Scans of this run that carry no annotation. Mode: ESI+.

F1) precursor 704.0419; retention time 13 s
main peaks:
644.0083 645.0115
other peaks:
90.9776 158.9648 226.9514 280.8865 288.9214 418.8741 582.0197 602.0250 622.0309 646.0103

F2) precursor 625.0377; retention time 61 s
main peaks:
540.0060 622.0281 623.0313
other peaks:
393.9710 455.9869 475.9919 477.9885 558.0153

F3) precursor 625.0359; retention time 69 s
main peaks:
540.0065 622.0288 623.0317
other peaks:
393.9713 455.9872 475.9957 477.9892 558.0161

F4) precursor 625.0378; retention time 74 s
main peaks:
540.0056 622.0291 623.0321
other peaks:
393.9697 455.9881 475.9934 477.9895 558.0146

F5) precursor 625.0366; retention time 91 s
main peaks:
540.0060 622.0287 623.0316
other peaks:
393.9696 455.9877 475.9950 477.9895 558.0170

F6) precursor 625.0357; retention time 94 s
main peaks:
540.0061 622.0284 623.0320
other peaks:
393.9711 455.9879 475.9948 477.9888 558.0172

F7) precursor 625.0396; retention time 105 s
main peaks:
540.0058 622.0289 623.0319
other peaks:
393.9723 455.9876 475.9928 477.9896 558.0151

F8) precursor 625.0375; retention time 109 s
main peaks:
540.0057 622.0289 623.0317
other peaks:
393.9720 415.9732 455.9879 475.9946 477.9899 558.0160

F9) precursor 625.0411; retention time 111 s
main peaks:
540.0059 622.0287 623.0319
other peaks:
393.9704 455.9884 475.9930 477.9892 558.0161

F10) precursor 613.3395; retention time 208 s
main peaks:
613.3375

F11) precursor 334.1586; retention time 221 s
main peaks:
164.0401 165.0482 166.0505 316.1464 317.1326 334.1576
other peaks:
107.0837 163.0331 164.9828 167.0444 299.1172 318.1389

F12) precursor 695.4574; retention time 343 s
main peaks:
437.1956 438.1982 695.4572
other peaks:
80.9480 95.0843 439.1998 693.3602

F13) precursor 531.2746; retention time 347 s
main peaks:
119.0856 120.0887 133.0645
other peaks:
91.0538 111.0451 129.0539 135.0799 263.1266

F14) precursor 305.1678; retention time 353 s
main peaks:
164.0400 165.0469 166.0510 305.1676
other peaks:
80.9437 163.0332 303.3104

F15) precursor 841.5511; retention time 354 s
main peaks:
437.1933 438.1929 841.5486
other peaks:
152.0840 415.2117 425.2126 439.2016

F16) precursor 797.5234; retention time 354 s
main peaks:
437.1934 438.1979 797.5219
other peaks:
123.0453 137.0541 139.0755 385.1987 439.2062

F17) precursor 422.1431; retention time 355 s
main peaks:
235.1104 290.0735 291.0759 422.1439
other peaks:
133.0768 236.1151 261.1147 262.1191 293.0872 294.0883

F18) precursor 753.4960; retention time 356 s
main peaks:
437.1931 753.4970
other peaks:
438.2039 751.3571

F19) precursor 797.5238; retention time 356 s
main peaks:
437.1938 438.1960 797.5218
other peaks:
137.0603 381.1955 383.1665 385.1875 439.1956

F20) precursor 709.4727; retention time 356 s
main peaks:
437.1938 709.4703
other peaks:
293.1364 295.1533 438.1955

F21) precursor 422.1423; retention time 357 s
main peaks:
235.1094 290.0730 291.0782 422.1426
other peaks:
133.0780 163.0330 236.1144 237.1108 262.1177 292.0774 293.0873 295.1500

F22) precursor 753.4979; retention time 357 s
main peaks:
437.1908 438.1923 753.4972
other peaks:
193.0821

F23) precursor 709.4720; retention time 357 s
main peaks:
437.1945 709.4722
other peaks:
438.1913

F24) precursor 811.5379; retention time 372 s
main peaks:
811.5439
other peaks:
123.0413 251.1300 267.1177 437.1939

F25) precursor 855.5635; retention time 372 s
main peaks:
855.5664
other peaks:
123.0425 195.0983

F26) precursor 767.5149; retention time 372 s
main peaks:
767.5131
other peaks:
437.1922

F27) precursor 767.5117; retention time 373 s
main peaks:
767.5142
other peaks:
123.0413 181.0847

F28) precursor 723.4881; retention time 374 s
main peaks:
723.4860
other peaks:
237.1107 721.3888

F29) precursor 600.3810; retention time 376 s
main peaks:
600.3777
other peaks:
89.0619 133.0844 137.0600 181.0833 253.1358 255.0935 597.3569

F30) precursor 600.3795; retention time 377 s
main peaks:
600.3772
other peaks:
123.0739 181.0832 197.1161 237.1104 369.1904

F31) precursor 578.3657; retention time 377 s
main peaks:
578.3634
other peaks:
89.0593 123.0818 133.0864 145.1207 575.3472 576.3528

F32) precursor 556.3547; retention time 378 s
main peaks:
556.3503
other peaks:
87.0450 137.0590 237.1052 309.1339 339.1347

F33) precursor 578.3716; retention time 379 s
main peaks:
578.3647
other peaks:
89.0609 133.0852

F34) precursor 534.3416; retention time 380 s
main peaks:
534.3373
other peaks:
89.0631 123.0422 159.1365 175.0261 197.0847 253.1120 291.1233 531.3463

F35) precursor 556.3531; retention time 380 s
main peaks:
133.0856 556.3508
other peaks:
89.0608 121.0638 123.0415 137.0589 181.0850 195.0934 223.0957 239.0929 279.1212 403.2318 553.3435 553.8334

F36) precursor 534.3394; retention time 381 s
main peaks:
534.3374
other peaks:
133.0846 307.1556 357.1503 531.8340

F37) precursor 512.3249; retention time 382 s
main peaks:
512.3242
other peaks:
89.0603 123.0416 253.0987

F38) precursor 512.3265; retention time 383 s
main peaks:
512.3235
other peaks:
89.0601 133.0883 209.0777 223.0937 237.1075 251.0885 509.3266 509.8134

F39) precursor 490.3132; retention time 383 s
main peaks:
490.3126
other peaks:
89.0608 124.0869 369.1900 487.3020 487.8028

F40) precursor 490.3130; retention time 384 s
main peaks:
490.3125
other peaks:
123.0440 195.0973 279.0846 487.8047

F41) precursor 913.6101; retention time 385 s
main peaks:
913.6092
other peaks:
357.1542

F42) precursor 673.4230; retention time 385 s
main peaks:
89.0613 673.4231
other peaks:
177.1088 197.0819

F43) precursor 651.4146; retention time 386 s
main peaks:
651.4088
other peaks:
133.0859 137.0581 182.0865 279.1568 325.1564 359.1291

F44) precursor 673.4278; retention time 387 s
main peaks:
673.4218
other peaks:
253.7837 295.1592

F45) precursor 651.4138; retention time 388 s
main peaks:
651.4125
other peaks:
89.0603 159.1364 193.0843 648.4028

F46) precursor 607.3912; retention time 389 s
main peaks:
607.3856
other peaks:
85.0655 87.0458 89.0593 145.1218 604.3815

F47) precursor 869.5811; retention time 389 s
main peaks:
869.5844

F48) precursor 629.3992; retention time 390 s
main peaks:
629.3980
other peaks:
197.0756 209.0773 293.1681

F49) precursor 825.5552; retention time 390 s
main peaks:
825.5543
other peaks:
209.0765 325.1613 459.2235 551.2354

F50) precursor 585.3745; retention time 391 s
main peaks:
585.3707
other peaks:
89.0598 123.0406 129.0891 133.0869 160.1415 181.0851 189.0428 193.0831 237.1053 318.2489 341.2039

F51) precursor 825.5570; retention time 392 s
main peaks:
825.5583
other peaks:
237.1058

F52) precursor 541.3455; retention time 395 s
main peaks:
541.3449
other peaks:
89.0588 147.1016 177.0907 291.1605 320.2605 538.3376 539.3295

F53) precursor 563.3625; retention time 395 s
main peaks:
563.3575
other peaks:
89.0595 159.1378 560.3459

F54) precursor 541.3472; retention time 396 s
main peaks:
541.3453
other peaks:
97.0658 133.0887 181.0843 195.1019 237.1092 295.1541 320.2531 349.1950

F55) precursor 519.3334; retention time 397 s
main peaks:
519.3320
other peaks:
133.0852 159.1384 249.1151 516.3254

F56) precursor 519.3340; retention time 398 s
main peaks:
519.3326
other peaks:
89.0615 133.0868 137.0965 193.0860 251.1284 295.1485 516.3221 516.8279

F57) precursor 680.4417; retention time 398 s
main peaks:
680.4336
other peaks:
69.0352 89.0640 133.0856 147.1022 241.1108 677.4324

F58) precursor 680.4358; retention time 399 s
main peaks:
680.4336
other peaks:
123.0415 147.1046 177.1163 179.0627 677.4186 677.9368

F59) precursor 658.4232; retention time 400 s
main peaks:
658.4184
other peaks:
133.0878 137.0590 320.2572 655.4003 655.9149 656.4127

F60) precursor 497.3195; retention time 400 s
main peaks:
497.3208
other peaks:
101.0605 123.0397 137.0578 156.0744 179.1031 193.0821 217.1509 223.0910 237.1104 494.3080 494.8065 495.2552 495.3179

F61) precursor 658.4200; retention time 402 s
main peaks:
658.4186
other peaks:
133.0856 181.0824 237.1184 294.1766 320.2577 323.1464 327.1424 421.2263 655.3497

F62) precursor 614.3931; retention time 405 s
main peaks:
614.3933
other peaks:
89.0601 123.0415 133.0858 145.1191 159.1373 171.0325 177.1109 197.0820 271.1229 320.2570

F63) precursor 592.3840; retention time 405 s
main peaks:
592.3801
other peaks:
89.0606 145.1211 189.0452 320.2526 589.3636

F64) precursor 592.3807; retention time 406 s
main peaks:
592.3795
other peaks:
87.0452 89.0612 123.0440 123.0801 133.0815 195.0967 249.1672 261.0740 329.1600 589.3717

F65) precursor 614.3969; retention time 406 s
main peaks:
614.3939
other peaks:
89.0629 133.0860 165.0514 179.0696 197.0792 223.0901 293.1388 320.2579 371.1660 611.3780

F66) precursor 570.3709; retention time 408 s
main peaks:
570.3659
other peaks:
89.0617 103.0766 123.0431 133.0834 139.0057 195.0990 253.1069 568.3582

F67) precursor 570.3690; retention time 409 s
main peaks:
570.3661
other peaks:
105.0709 197.0778 239.0826 315.1715

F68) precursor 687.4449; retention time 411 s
main peaks:
687.4408
other peaks:
89.0590 145.1190 159.1384 177.0906 181.0864 209.0749 394.3237 684.4462 684.9266

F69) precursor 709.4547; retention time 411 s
main peaks:
709.4525
other peaks:
89.0611 145.1228 209.0766 253.1049 320.2510 369.1530 707.4247

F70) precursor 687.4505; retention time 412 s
main peaks:
687.4444
other peaks:
123.0435 133.0881 159.1389 295.1195

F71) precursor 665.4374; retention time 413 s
main peaks:
665.4317
other peaks:
89.0612 103.0767 117.0569 133.0850 279.1609 321.1729 327.1815 663.4329

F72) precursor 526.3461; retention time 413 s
main peaks:
526.3434
other peaks:
97.0668 121.0706 133.0829 147.1022 195.1016 209.0826 523.2409 523.2798

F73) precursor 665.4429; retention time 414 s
main peaks:
665.4375
other peaks:
87.0451 89.0608 97.0696 103.0757 123.0825 131.0741 165.0533 181.0873 209.0776 311.1523 325.1669 663.3661

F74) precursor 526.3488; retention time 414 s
main peaks:
526.3489
other peaks:
89.0622 115.0807 123.0784 137.0616 139.0065 147.1173 179.1094 251.1257 523.3395

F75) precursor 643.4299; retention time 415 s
main peaks:
643.4252
other peaks:
133.0882 237.1523 337.1352 641.4068

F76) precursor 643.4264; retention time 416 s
main peaks:
643.4263
other peaks:
89.0598 101.0979 121.1044 191.1289 193.0844 197.0819 353.1996

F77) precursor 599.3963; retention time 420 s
main peaks:
599.3934
other peaks:
89.0596 145.1220 153.0977 179.0691 181.0860 237.1103 320.1356 596.3954

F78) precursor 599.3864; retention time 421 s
main peaks:
596.3859 599.3864
other peaks:
89.0607 103.0775 123.0436 129.0944 133.0854 147.1089 163.0722 209.0825 237.1099 311.1452 351.1775 597.3928

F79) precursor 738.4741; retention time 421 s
main peaks:
738.4745
other peaks:
437.1682

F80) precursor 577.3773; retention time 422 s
main peaks:
577.3740
other peaks:
89.0595 133.0889 145.1218 147.1007 205.1209 575.2812 575.3595

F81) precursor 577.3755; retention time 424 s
main peaks:
577.3743
other peaks:
87.0476 89.0597 129.0915 131.1068 223.0932 235.1329 237.1131 295.1541 575.3661

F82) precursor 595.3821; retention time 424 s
main peaks:
595.3810
other peaks:
123.0408 137.0598 137.0960 193.0837 235.1294 237.1101 267.1159 509.2827 592.7037 593.0308 593.3733

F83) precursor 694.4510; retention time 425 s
main peaks:
694.4476
other peaks:
123.0414 145.1209 147.1021 161.1316 171.0367 367.1665 691.4263

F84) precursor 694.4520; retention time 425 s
main peaks:
694.4494
other peaks:
123.0816 133.0862 238.1164

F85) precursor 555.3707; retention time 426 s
main peaks:
80.9484 103.0749 123.0428 123.0815 125.0190 133.0863 137.0605 163.0748 193.0836 237.1127 552.3610 552.8549 553.3616

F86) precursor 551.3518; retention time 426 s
main peaks:
548.6793 549.0142 549.3527 551.3539
other peaks:
80.9511 103.0748 165.0512 179.0623 181.0855 191.1267 251.1259 548.3205

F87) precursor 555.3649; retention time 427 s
main peaks:
123.0412 552.3641 555.3619
other peaks:
89.0602 123.0824 133.0903 137.0580 159.1382 197.0764 237.1086 315.1945 373.2300 553.2593 553.3594

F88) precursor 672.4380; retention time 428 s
main peaks:
672.4323
other peaks:
89.0622 103.0763 133.0869 145.1263 147.1064 181.0839 191.1293 195.0997 235.1228 251.1226 293.1346 311.1458 369.1845

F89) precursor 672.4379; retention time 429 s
main peaks:
672.4330
other peaks:
123.0417 133.0865 147.1019 159.1373 197.0752 385.1812 432.2672 670.7466

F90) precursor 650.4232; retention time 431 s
main peaks:
650.4211
other peaks:
123.0403 133.0855

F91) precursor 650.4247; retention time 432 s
main peaks:
650.4216
other peaks:
89.0586 123.0430 123.0788 177.0913 177.1158 193.0831 261.0701 293.1429 367.2560 647.4166

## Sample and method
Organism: Ceratotherium simum simum
Acquired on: maXis
Preparation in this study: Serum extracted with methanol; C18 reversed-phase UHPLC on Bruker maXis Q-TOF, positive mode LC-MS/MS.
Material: serum
Extract: methanol
Treatment: undigested
Project: SD Zoo - Rhino serum - 2020
Accession: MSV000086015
